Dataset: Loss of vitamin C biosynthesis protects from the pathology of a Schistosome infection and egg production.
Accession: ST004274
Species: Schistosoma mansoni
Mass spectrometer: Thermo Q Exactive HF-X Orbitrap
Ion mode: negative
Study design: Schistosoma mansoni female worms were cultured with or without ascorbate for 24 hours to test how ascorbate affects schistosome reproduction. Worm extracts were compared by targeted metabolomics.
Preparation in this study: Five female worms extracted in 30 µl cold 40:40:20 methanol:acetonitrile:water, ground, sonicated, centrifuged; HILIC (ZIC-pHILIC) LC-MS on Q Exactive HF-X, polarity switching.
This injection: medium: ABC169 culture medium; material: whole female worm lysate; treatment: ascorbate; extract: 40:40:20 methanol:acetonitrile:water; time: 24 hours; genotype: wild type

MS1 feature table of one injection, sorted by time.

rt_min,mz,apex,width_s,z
4.98,249.049,3.3e5,7,-
4.98,322.069,2.9e5,13,-
4.98,143.991,2.9e5,9,-
4.98,253.093,2.6e5,11,-
4.98,262.049,2.3e5,8,-
4.98,158.989,2.2e5,11,-
4.98,259.051,2.2e5,9,-
4.98,306.077,2.2e5,8,-
4.98,117.056,2.2e5,11,-
4.98,114.020,2.2e5,10,-
4.98,115.004,1.8e5,8,-
4.98,157.994,1.6e5,7,-
4.98,483.156,1.4e5,9,-
4.98,225.410,1.4e5,7,-
4.98,253.032,1.4e5,8,-
4.98,143.021,1.3e5,6,-
4.98,223.020,1.2e5,9,-
4.98,130.095,1.2e5,6,-
4.98,306.083,1.1e5,7,-
4.98,209.949,1.0e5,9,-
4.98,176.088,1.0e5,9,-
4.98,225.088,9.7e4,9,-
4.98,271.228,9.6e4,18,-
4.98,265.023,9.6e4,10,-
5.00,242.025,1.9e6,8,-
5.00,260.036,1.4e6,8,-
5.00,147.045,1.0e6,9,1
5.00,236.005,9.5e5,8,1
5.00,123.902,7.5e5,9,-
5.00,281.099,5.8e5,7,1
5.00,148.015,5.2e5,9,-
5.00,179.067,4.0e5,8,-
5.00,142.998,2.8e5,10,-
5.00,114.936,2.3e5,9,-
5.00,74.025,2.0e5,9,-
5.00,146.968,1.5e5,8,-
5.00,171.066,1.3e5,10,-
5.00,338.043,1.3e5,11,-
5.00,273.076,1.2e5,8,-
5.00,660.384,1.0e5,7,-
5.02,248.973,2.0e5,15,-
5.02,241.022,1.1e5,8,-
5.06,164.034,1.3e5,17,-
5.06,213.150,1.0e5,18,-
5.08,92.012,1.5e5,9,-
5.10,255.225,9.5e4,22,-
5.12,119.037,1.4e5,7,-
5.14,242.025,1.3e6,6,-
5.14,165.019,1.1e6,7,-
5.14,121.031,6.0e5,9,-
5.14,179.067,4.7e5,7,-
5.14,259.052,2.7e5,6,-
5.14,233.017,1.2e5,8,-
5.14,194.046,9.7e4,17,-
5.15,156.991,3.0e6,8,-
5.15,217.003,1.8e6,15,-
5.15,236.005,6.7e5,6,-
5.15,147.045,2.4e5,7,-
5.15,158.989,2.2e5,7,-
5.15,102.020,2.1e5,13,-
5.15,215.006,1.9e5,8,-
5.15,133.051,1.6e5,7,-
5.15,173.046,1.4e5,11,-
5.15,144.992,1.2e5,5,-
5.15,255.310,1.0e5,9,-
5.17,102.056,1.2e6,20,-
5.17,212.090,8.3e5,8,-
5.17,203.104,7.7e5,6,-
5.17,247.166,6.9e5,16,-
5.17,130.115,6.6e5,7,-
5.17,224.166,6.0e5,9,-
5.17,130.084,5.0e5,11,-
5.17,253.131,4.0e5,7,-
5.17,130.051,3.9e5,9,-
5.17,173.093,3.5e5,6,-
5.17,130.084,3.3e5,7,-
5.17,169.098,2.9e5,10,-
5.17,228.064,2.7e5,11,-
5.17,259.120,2.7e5,6,-
5.17,215.065,2.1e5,6,-
5.17,167.035,1.7e5,6,-
5.17,270.146,1.3e5,6,-
5.17,113.061,1.2e5,3,-
5.17,344.109,1.1e5,5,-
5.17,205.065,1.1e5,5,-
5.17,283.164,1.1e5,6,-
5.17,150.031,1.1e5,9,-
5.17,201.058,1.0e5,5,-
5.17,99.006,1.0e5,6,-
5.17,86.025,1.0e5,14,-
5.17,181.051,1.0e5,8,-
5.17,144.067,9.7e4,9,-
5.17,202.029,9.5e4,13,-
5.19,129.019,3.5e5,6,-
5.19,74.025,1.9e5,9,-
5.19,196.056,1.9e5,10,-
5.19,72.993,1.4e5,8,-
5.21,148.015,2.6e6,10,-
5.21,269.061,1.2e6,7,-
5.21,179.029,1.1e6,6,-
5.21,263.041,8.7e5,5,-
5.21,173.009,6.6e5,6,-
5.21,286.088,3.7e5,6,-
5.21,174.002,2.8e5,7,-
5.21,117.001,2.1e5,7,-
5.21,304.104,2.0e5,6,-
5.21,103.022,1.4e5,5,-
5.21,190.036,1.2e5,5,-
5.21,120.035,1.2e5,10,-
5.21,147.066,1.1e5,6,-
5.23,142.999,1.6e6,9,1
5.25,119.011,1.6e5,15,-
5.25,326.111,1.3e5,24,-
5.27,288.077,1.8e5,10,-
5.27,177.957,1.3e5,8,-
5.27,237.024,1.0e5,10,-
5.29,201.038,2.1e6,6,-
5.29,240.970,6.2e5,28,-
5.29,242.101,3.7e5,7,-
5.29,122.025,2.9e5,7,-
5.29,244.965,2.4e5,11,-
5.29,213.186,1.9e5,11,-
5.29,210.041,1.1e5,8,-
5.31,171.027,2.4e6,7,-
5.31,217.012,7.1e5,7,-
5.31,247.063,6.1e5,5,-
5.31,114.024,5.1e5,11,-
5.31,171.015,3.6e5,5,-
5.33,134.036,4.2e5,16,-
5.33,145.051,3.2e5,8,-
5.34,275.018,1.3e6,9,-
5.34,268.997,7.4e5,7,-
5.34,247.014,7.0e5,7,-
5.34,222.969,6.2e5,8,-
5.34,90.043,3.8e5,6,-
5.34,176.049,2.5e5,11,-
5.34,176.136,2.4e5,8,-
5.34,151.040,2.3e5,16,-
5.38,206.994,1.6e6,12,-
5.38,71.014,9.4e5,16,-
5.38,120.038,5.9e5,28,-
5.38,231.036,2.9e5,11,-
5.40,212.060,3.0e6,10,-
5.40,206.103,2.9e6,10,-
5.40,179.056,2.7e6,16,-
5.40,187.089,8.2e5,16,-
5.40,186.092,2.4e5,15,-
5.40,72.508,1.5e5,12,-
5.42,225.409,4.8e5,15,-
5.42,77.829,3.9e5,17,-
5.42,77.818,3.2e5,18,-
5.44,136.070,1.0e6,17,-
5.44,308.927,6.6e5,11,-
5.44,300.491,5.8e5,10,-
5.44,199.038,5.8e5,19,-
5.44,137.037,3.8e5,9,-
5.44,77.875,3.4e5,17,-
5.46,187.046,1.1e6,7,-
5.46,81.953,9.4e5,11,-
5.46,324.904,6.9e5,9,-
5.46,310.044,5.4e5,11,-
5.46,79.970,4.9e5,8,-
5.48,111.947,2.6e6,7,-
5.48,228.925,1.3e6,17,-
5.48,116.035,4.1e5,24,-
5.48,199.170,3.3e5,23,-
5.49,95.980,2.7e6,10,-
5.49,115.021,1.7e6,10,-
5.49,307.112,1.5e6,17,-
5.49,136.042,1.3e6,7,-
5.49,186.049,3.8e5,14,-
5.49,77.886,3.8e5,17,-
5.49,150.039,3.0e5,7,-
5.49,306.069,3.0e5,9,-
5.49,142.020,2.6e5,12,-
5.51,187.049,9.4e5,5,-
5.51,192.965,9.3e5,6,-
5.51,291.013,8.1e5,9,-
5.51,176.984,7.5e5,15,-
5.51,284.992,6.4e5,7,-
5.51,133.031,4.2e5,7,-
5.53,371.036,1.8e6,9,-
5.53,101.024,1.4e6,17,-
5.53,103.040,7.1e5,27,-
5.53,229.135,4.6e5,8,-
5.53,214.947,4.4e5,9,-
5.53,108.045,4.2e5,8,-
5.53,269.212,3.9e5,20,-
5.53,242.967,3.5e5,33,-
5.53,85.004,2.7e5,18,-
5.55,116.072,2.6e6,7,-
5.55,92.051,1.8e6,12,-
5.55,225.412,1.1e6,16,-
5.55,447.090,9.8e5,12,-
5.55,121.031,8.7e5,12,-
5.55,357.057,5.0e5,9,-
5.55,88.004,4.9e5,15,-
5.59,89.010,8.2e5,9,-
5.63,287.008,3.0e6,7,-
5.63,203.083,3.0e6,17,1
